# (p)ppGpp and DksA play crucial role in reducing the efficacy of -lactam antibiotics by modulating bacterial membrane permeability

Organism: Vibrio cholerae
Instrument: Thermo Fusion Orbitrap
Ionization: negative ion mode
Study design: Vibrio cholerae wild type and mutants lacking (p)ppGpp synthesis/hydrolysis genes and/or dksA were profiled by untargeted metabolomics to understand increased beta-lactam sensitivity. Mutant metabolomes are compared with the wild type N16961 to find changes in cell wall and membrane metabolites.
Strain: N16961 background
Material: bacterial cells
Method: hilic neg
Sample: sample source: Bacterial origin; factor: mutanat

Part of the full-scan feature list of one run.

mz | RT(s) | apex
267.1967 | 1024 | 5.8e3
75.0086 | 1026 | 4.9e4
127.0011 | 1026 | 3.7e4
234.1581 | 1026 | 5.6e3
115.0399 | 1027 | 3.3e4
116.9723 | 1029 | 5.3e4
101.0242 | 1033 | 4.1e4
192.9586 | 1033 | 1.5e4
648.7909 | 1033 | 5.6e3
127.0011 | 1034 | 3.3e4
163.0763 | 1034 | 5.3e3
241.1810 | 1036 | 6.2e3
129.0304 | 1036 | 5.2e3
228.0083 | 1038 | 6.3e3
108.9018 | 1040 | 4.5e4
115.0399 | 1040 | 3.5e4
72.0089 | 1041 | 5.5e3
218.0065 | 1043 | 1.0e4
230.9235 | 1043 | 8.6e3
98.9667 | 1045 | 4.9e4
174.9924 | 1047 | 3.9e4
311.1689 | 1047 | 1.6e4
127.0011 | 1050 | 3.5e4
180.0877 | 1054 | 8.6e3
183.1026 | 1054 | 5.2e3
123.0198 | 1054 | 4.7e3
75.0086 | 1056 | 5.2e4
108.9018 | 1057 | 4.5e4
458.7998 | 1057 | 6.1e3
116.9723 | 1059 | 5.6e4
85.0293 | 1059 | 5.1e3
164.0208 | 1061 | 4.8e3
101.0242 | 1062 | 4.9e4
458.9097 | 1062 | 5.0e3
372.8312 | 1062 | 4.8e3
115.0399 | 1066 | 3.9e4
112.9991 | 1066 | 6.7e3
88.0038 | 1068 | 6.7e3
408.7710 | 1068 | 5.6e3
388.9129 | 1068 | 5.2e3
108.9018 | 1070 | 4.3e4
532.8421 | 1070 | 4.8e3
134.0471 | 1071 | 3.8e4
428.8569 | 1071 | 4.8e3
376.9637 | 1071 | 4.7e3
114.0195 | 1073 | 1.4e4
288.8875 | 1073 | 1.1e4
328.9007 | 1073 | 9.1e3
412.9574 | 1073 | 9.0e3
530.8499 | 1073 | 4.8e3
75.0086 | 1075 | 4.4e4
116.9723 | 1077 | 5.1e4
131.0712 | 1078 | 1.1e4
312.9327 | 1078 | 6.6e3
108.9018 | 1080 | 5.2e4
98.9667 | 1082 | 4.8e4
173.9574 | 1082 | 4.8e3
75.0086 | 1084 | 4.2e4
115.0399 | 1084 | 4.1e4
127.0011 | 1084 | 3.6e4
270.2158 | 1086 | 5.0e3
435.2697 | 1087 | 4.9e3
280.9274 | 1087 | 4.7e3
116.9723 | 1089 | 5.5e4
360.8227 | 1091 | 9.0e3
382.8865 | 1091 | 5.7e3
220.1469 | 1093 | 2.6e4
444.8232 | 1096 | 5.6e3
136.9414 | 1098 | 5.4e3
127.0011 | 1100 | 3.6e4
72.9929 | 1100 | 1.3e4
103.0035 | 1100 | 5.2e3
286.8901 | 1103 | 1.9e4
382.8865 | 1103 | 5.1e3
115.0399 | 1107 | 3.6e4
137.0242 | 1107 | 7.8e3
236.9714 | 1109 | 5.5e3
145.0869 | 1110 | 1.2e4
360.9325 | 1110 | 5.8e3
514.8186 | 1110 | 4.7e3
94.0296 | 1112 | 5.4e3
272.9697 | 1114 | 5.8e3
136.9225 | 1114 | 5.1e3
116.9723 | 1116 | 5.6e4
98.9667 | 1116 | 5.1e4
184.9943 | 1116 | 5.7e3
132.0301 | 1116 | 5.0e3
115.0399 | 1118 | 3.4e4
202.9874 | 1118 | 1.3e4
75.0086 | 1119 | 4.9e4
232.9791 | 1119 | 8.3e3
221.0667 | 1119 | 4.8e3
223.0824 | 1121 | 7.9e3
208.9943 | 1121 | 6.0e3
127.0011 | 1123 | 3.8e4
157.0869 | 1125 | 3.6e4
254.9680 | 1126 | 2.0e4
408.9116 | 1126 | 1.5e4
262.9554 | 1126 | 5.2e3
116.9723 | 1128 | 5.6e4
